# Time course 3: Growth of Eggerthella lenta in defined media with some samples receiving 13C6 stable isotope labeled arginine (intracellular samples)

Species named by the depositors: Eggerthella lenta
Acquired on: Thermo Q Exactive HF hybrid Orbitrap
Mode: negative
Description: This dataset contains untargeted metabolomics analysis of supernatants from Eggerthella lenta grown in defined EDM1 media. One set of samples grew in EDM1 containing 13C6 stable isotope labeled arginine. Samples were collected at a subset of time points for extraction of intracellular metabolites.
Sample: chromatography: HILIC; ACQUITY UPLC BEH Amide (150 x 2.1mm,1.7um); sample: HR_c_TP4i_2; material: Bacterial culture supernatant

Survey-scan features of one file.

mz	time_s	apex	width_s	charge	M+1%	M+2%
110.0247	69	2.5e4	15	-	-	-
317.9295	69	2.2e4	2	-	-	-
156.0304	69	1.8e4	11	-	-	-
200.0930	69	1.7e4	6	-	-	-
296.8922	69	1.9e5	5	-	-	-
255.8224	69	1.6e5	6	-	-	-
197.8081	69	1.2e5	5	-	-	-
335.8357	69	1.2e5	4	-	-	-
195.8110	69	9.9e4	5	-	-	-
199.8052	69	6.7e4	6	-	-	-
222.8301	69	6.5e4	7	-	-	-
277.9065	69	5.7e4	5	-	-	-
259.8164	69	5.5e4	9	-	-	-
129.0194	69	3.6e4	9	-	-	-
180.9732	69	2.9e4	5	-	-	-
272.8721	69	2.8e4	4	-	-	-
284.8385	69	2.7e4	12	-	-	-
146.0459	69	2.6e4	13	-	-	-
257.8194	70	1.4e5	6	-	-	-
282.8413	70	4.7e4	11	-	-	-
172.0981	70	4.7e4	8	-	-	-
141.0015	70	3.4e4	11	-	-	-
155.0464	70	3.2e4	10	-	-	-
286.1849	70	2.8e4	5	-	-	-
73.0295	70	2.8e4	12	-	-	-
255.9295	70	2.6e4	5	-	-	-
434.8452	70	2.4e4	4	-	-	-
263.8897	70	2.0e4	7	-	-	-
151.0400	70	1.8e4	9	-	-	-
78.9860	70	1.8e4	7	-	-	-
246.8954	70	1.5e4	5	-	-	-
316.8747	70	2.1e5	5	-	-	-
210.8842	70	1.6e5	5	-	-	-
214.1450	70	1.4e5	4	-	-	-
197.9633	70	1.3e5	5	-	-	-
238.8584	70	9.8e4	5	-	-	-
290.9008	70	8.8e4	6	-	-	-
291.8993	70	6.8e4	5	-	-	-
326.9036	70	6.2e4	5	-	-	-
318.8717	70	5.7e4	3	-	-	-
228.0702	70	5.6e4	19	-	-	-
360.8580	70	4.7e4	4	-	-	-
212.0205	70	4.1e4	5	-	-	-
263.8822	70	4.1e4	4	-	-	-
316.9095	70	3.4e4	6	-	-	-
341.8984	70	3.3e4	3	-	-	-
207.8370	70	3.3e4	8	-	-	-
110.9759	70	2.7e4	9	-	-	-
315.8336	70	1.9e4	5	-	-	-
185.0932	70	1.8e4	5	-	-	-
146.0249	70	1.6e4	8	-	-	-
165.9092	70	1.4e4	8	-	-	-
342.8541	70	1.3e4	6	-	-	-
275.9061	71	1.4e5	5	-	-	-
175.9813	71	5.8e4	5	-	-	-
141.0306	71	3.8e4	16	-	-	-
73.2247	71	1.7e4	3	-	-	-
61.9971	72	1.0e5	5	-	-	-
185.8658	72	6.2e4	5	-	-	-
160.8421	72	5.8e4	9	-	-	-
146.9711	72	4.8e4	11	-	-	-
183.8981	72	4.0e4	19	-	-	-
213.8835	72	3.6e4	5	-	-	-
129.9758	72	3.3e4	8	-	-	-
335.8621	72	2.9e4	8	-	-	-
190.9385	72	2.8e4	8	-	-	-
355.8501	72	2.7e4	4	-	-	-
143.9390	72	2.6e4	15	-	-	-
249.9225	72	2.6e4	6	-	-	-
165.9293	72	2.5e4	6	-	-	-
337.8617	72	2.5e4	6	-	-	-
149.9133	72	2.5e4	5	-	-	-
235.9087	72	2.4e4	5	-	-	-
265.8511	72	2.4e4	5	-	-	-
211.9147	72	2.2e4	6	-	-	-
124.8912	72	2.2e4	5	-	-	-
182.9195	72	2.1e4	6	-	-	-
493.8198	72	1.9e4	10	-	-	-
186.1138	72	1.6e4	7	-	-	-
323.8726	72	1.4e4	5	-	-	-
163.9289	73	1.3e5	7	-	-	-
197.8900	73	1.0e5	6	-	-	-
170.8842	73	8.6e4	8	-	-	-
114.9341	73	7.7e4	7	-	-	-
122.8941	73	6.6e4	7	-	-	-
186.8977	73	6.5e4	6	-	-	-
353.8493	73	4.8e4	5	-	-	-
118.9268	73	4.4e4	6	-	-	-
205.9234	73	3.4e4	6	-	-	-
202.9292	73	3.0e4	6	-	-	-
60.4752	73	3.0e4	6	-	-	-
204.9320	73	3.0e4	7	-	-	-
190.8826	73	2.9e4	7	-	-	-
146.9078	73	2.8e4	8	-	-	-
241.1085	73	2.5e4	5	-	-	-
188.8947	73	2.4e4	5	-	-	-
66.0098	73	2.2e4	6	-	-	-
164.8361	73	2.0e4	8	-	-	-
317.8306	73	1.7e4	7	-	-	-
274.8593	73	1.5e4	3	-	-	-
246.8642	73	1.4e4	3	-	-	-
178.9160	73	1.3e4	3	-	-	-
199.8870	73	3.0e4	7	-	-	-
185.8960	73	2.6e4	8	-	-	-
92.9200	73	1.7e4	4	-	-	-
229.9161	73	1.3e4	6	-	-	-
239.9038	74	2.0e5	7	-	-	-
169.0871	74	5.4e4	3	-	-	-
213.9170	74	4.0e4	7	-	-	-
192.9330	74	3.8e4	9	-	-	-
63.9926	74	3.7e4	6	-	-	-
206.9218	74	2.7e4	4	-	-	-
379.8659	74	2.3e4	7	-	-	-
62.9853	74	2.2e4	3	-	-	-
222.9136	74	1.9e4	4	-	-	-
294.8308	74	1.8e4	4	-	-	-
383.8476	74	1.6e4	3	-	-	-
135.0106	74	1.4e4	3	-	-	-
140.9862	75	2.1e5	5	-	-	-
180.8997	75	1.1e5	8	-	-	-
141.8681	75	7.5e4	8	-	-	-
103.9202	75	7.0e4	6	-	-	-
366.8577	75	6.4e4	7	-	-	-
136.9098	75	6.0e4	7	-	-	-
179.1246	75	5.9e4	24	-	-	-
199.0977	75	5.6e4	5	-	-	-
386.8416	75	5.4e4	5	-	-	-
285.2073	75	5.4e4	2	-	-	-
174.9561	75	5.1e4	8	-	-	-
242.9000	75	4.7e4	5	-	-	-
146.9413	75	4.1e4	10	-	-	-
123.9020	75	3.9e4	5	-	-	-
194.9055	75	3.7e4	5	-	-	-
180.9191	75	3.4e4	5	-	-	-
82.9542	75	3.1e4	9	-	-	-
99.0453	75	3.0e4	3	-	-	-
221.9029	75	2.6e4	9	-	-	-
388.8418	75	2.5e4	5	-	-	-
340.8365	75	2.5e4	5	-	-	-
60.4761	75	2.5e4	6	-	-	-
403.8318	75	2.4e4	3	-	-	-
94.9807	75	2.1e4	5	-	-	-
135.0453	75	2.1e4	5	-	-	-
157.0870	75	2.1e4	5	-	-	-
162.9400	75	2.0e4	3	-	-	-
136.0994	75	1.7e4	4	-	-	-
347.8722	75	1.5e4	5	-	-	-
238.9156	75	1.4e4	4	-	-	-
159.1028	75	1.3e5	4	-	-	-
109.0296	75	1.1e5	16	-	-	-
128.9596	75	8.2e4	54	-	-	-
165.0225	75	7.7e4	7	-	-	-
264.9475	75	6.5e4	3	-	-	-
191.8552	75	6.4e4	8	-	-	-
187.1340	75	5.8e4	5	-	-	-
212.0174	75	5.2e4	16	-	-	-
143.8651	75	4.6e4	7	-	-	-
161.8847	75	4.0e4	5	-	-	-
321.8725	75	3.7e4	7	-	-	-
190.9795	75	3.6e4	8	-	-	-
143.0714	75	3.5e4	3	-	-	-
241.8316	75	3.4e4	6	-	-	-
146.9727	75	3.1e4	15	-	-	-
212.0634	75	2.9e4	7	-	-	-
214.8238	75	2.8e4	5	-	-	-
122.0329	75	2.7e4	5	-	-	-
339.8387	75	2.4e4	9	-	-	-
98.9069	75	2.4e4	8	-	-	-
186.9058	75	2.2e4	4	-	-	-
138.9069	75	2.2e4	6	-	-	-
368.8579	75	2.2e4	8	-	-	-
165.0750	75	2.0e4	5	-	-	-
391.8718	75	2.0e4	7	-	-	-
309.8598	75	2.0e4	4	-	-	-
200.1295	75	1.9e4	3	-	-	-
328.2319	75	1.7e4	5	-	-	-
180.1088	75	1.4e4	6	-	-	-
171.0664	76	1.9e5	3	-	-	-
153.0557	76	1.5e5	2	-	-	-
185.0820	76	1.3e5	3	-	-	-
257.1760	76	1.0e5	3	-	-	-
211.0978	76	8.7e4	3	-	-	-
119.0171	76	6.3e4	3	-	-	-
171.1027	76	5.9e4	3	-	-	-
299.2593	76	3.5e4	5	-	-	-
112.0405	76	3.1e4	5	-	-	-
231.8687	76	2.7e4	15	-	-	-
271.2280	76	2.6e4	5	-	-	-
239.1291	76	2.5e4	4	-	-	-
63.9625	76	1.6e4	5	-	-	-
65.0145	76	1.6e4	7	-	-	-
213.9640	77	3.3e4	3	-	-	-
197.9633	77	1.9e5	11	-	-	-
212.8831	77	1.6e5	13	-	-	-
300.9197	77	1.3e5	9	-	-	-
68.9848	77	8.4e4	10	-	-	-
270.2077	77	7.0e4	3	-	-	-
102.9334	77	5.0e4	6	-	-	-
91.0055	77	3.3e4	7	-	-	-
103.9766	77	3.1e4	11	-	-	-
